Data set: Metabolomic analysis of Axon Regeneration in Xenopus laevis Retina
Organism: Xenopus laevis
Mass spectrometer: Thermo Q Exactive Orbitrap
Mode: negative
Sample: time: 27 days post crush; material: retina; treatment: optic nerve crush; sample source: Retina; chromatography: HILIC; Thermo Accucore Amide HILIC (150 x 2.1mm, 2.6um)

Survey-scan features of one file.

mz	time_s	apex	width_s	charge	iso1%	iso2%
172.087	634	3.1e4	5	-	-	-
180.972	634	2.1e4	4	-	-	-
119.034	634	2.0e4	4	-	-	-
208.064	634	1.9e4	4	-	-	-
127.000	634	1.1e4	4	-	-	-
174.955	640	5.3e4	7	-	-	-
172.087	640	3.5e4	4	-	-	-
132.867	640	2.7e4	4	-	-	-
188.971	640	2.6e4	8	-	-	-
208.064	640	1.7e4	4	-	-	-
127.000	640	1.3e4	6	-	-	-
119.034	640	9.3e3	5	-	-	-
208.064	646	1.9e4	4	-	-	-
132.867	646	1.9e4	4	-	-	-
119.034	646	1.9e4	5	-	-	-
134.864	646	1.1e4	4	-	-	-
127.000	646	9.2e3	4	-	-	-
134.865	646	7.6e3	4	-	-	-
174.955	650	4.7e4	4	-	-	-
172.087	650	4.0e4	4	-	-	-
119.034	650	2.4e4	4	-	-	-
180.972	650	2.2e4	4	-	-	-
208.064	650	2.2e4	4	-	-	-
127.000	650	1.9e4	4	-	-	-
421.227	650	1.3e4	5	-	-	-
174.955	657	6.9e4	6	-	-	-
172.087	657	5.5e4	4	-	-	-
132.867	657	3.8e4	4	-	-	-
208.064	657	3.1e4	4	-	-	-
180.972	657	2.6e4	5	-	-	-
127.000	657	2.0e4	5	-	-	-
119.034	657	1.7e4	4	-	-	-
242.944	657	1.5e4	6	-	-	-
421.227	657	1.1e4	6	-	-	-
248.961	657	8.8e3	5	-	-	-
210.061	657	8.6e3	17	-	-	-
194.988	657	7.2e3	5	-	-	-
132.867	673	7.4e3	6	-	-	-
105.959	680	8.6e3	16	-	-	-
134.864	680	7.3e3	8	-	-	-
162.838	693	1.1e5	3	-	-	-
112.984	693	8.7e4	4	-	-	-
91.002	693	4.4e4	6	-	-	-
132.867	693	4.2e4	4	-	-	-
134.865	693	1.7e4	6	-	-	-
174.955	693	1.6e4	3	-	-	-
127.000	693	1.3e4	5	-	-	-
188.971	693	9.0e3	8	-	-	-
158.846	696	2.0e4	3	-	-	-
190.928	696	8.0e3	4	-	-	-
164.835	697	9.7e4	3	-	-	-
132.867	697	7.1e4	4	-	-	-
82.953	697	5.8e4	4	-	-	-
134.864	697	4.6e4	4	-	-	-
208.934	697	3.1e4	5	-	-	-
180.972	697	2.3e4	4	-	-	-
102.956	697	1.8e4	3	-	-	-
119.034	697	1.7e4	5	-	-	-
161.842	697	1.7e4	4	-	-	-
105.959	697	1.6e4	6	-	-	-
188.971	697	1.4e4	5	-	-	-
248.961	697	1.2e4	4	-	-	-
159.844	697	1.1e4	5	-	-	-
170.870	697	1.1e4	7	-	-	-
187.860	697	9.8e3	6	-	-	-
92.927	697	9.3e3	6	-	-	-
128.959	697	9.0e3	4	-	-	-
170.833	697	8.3e3	3	-	-	-
163.839	697	7.9e3	5	-	-	-
170.944	697	7.6e3	5	-	-	-
105.018	699	6.3e4	5	1	4	-
92.006	699	1.4e4	6	-	-	-
208.934	702	2.6e4	4	-	-	-
161.841	702	2.2e4	4	-	-	-
187.860	702	2.0e4	4	-	-	-
166.832	702	1.7e4	5	-	-	-
159.844	702	1.5e4	4	-	-	-
105.959	702	8.5e3	7	-	-	-
138.859	705	1.3e4	4	-	-	-
158.846	706	6.5e4	4	-	-	-
178.880	706	3.9e4	5	-	-	-
221.800	706	1.9e4	7	-	-	-
135.970	706	1.7e4	4	-	-	-
223.798	706	1.5e4	9	-	-	-
221.852	706	1.4e4	4	-	-	-
225.795	706	1.1e4	3	-	-	-
128.958	706	9.7e3	4	-	-	-
107.955	706	8.8e3	7	-	-	-
166.832	708	1.0e5	4	-	-	-
136.861	708	9.7e4	5	-	-	-
189.858	708	9.7e4	4	-	-	-
208.934	708	9.5e4	4	-	-	-
198.808	708	8.9e4	4	-	-	-
259.816	708	8.4e4	4	-	-	-
178.880	708	7.7e4	9	-	-	-
159.844	708	7.6e4	4	-	-	-
196.811	708	7.3e4	6	-	-	-
157.870	708	6.6e4	23	-	-	-
180.972	708	5.9e4	4	-	-	-
186.103	708	5.8e4	5	-	-	-
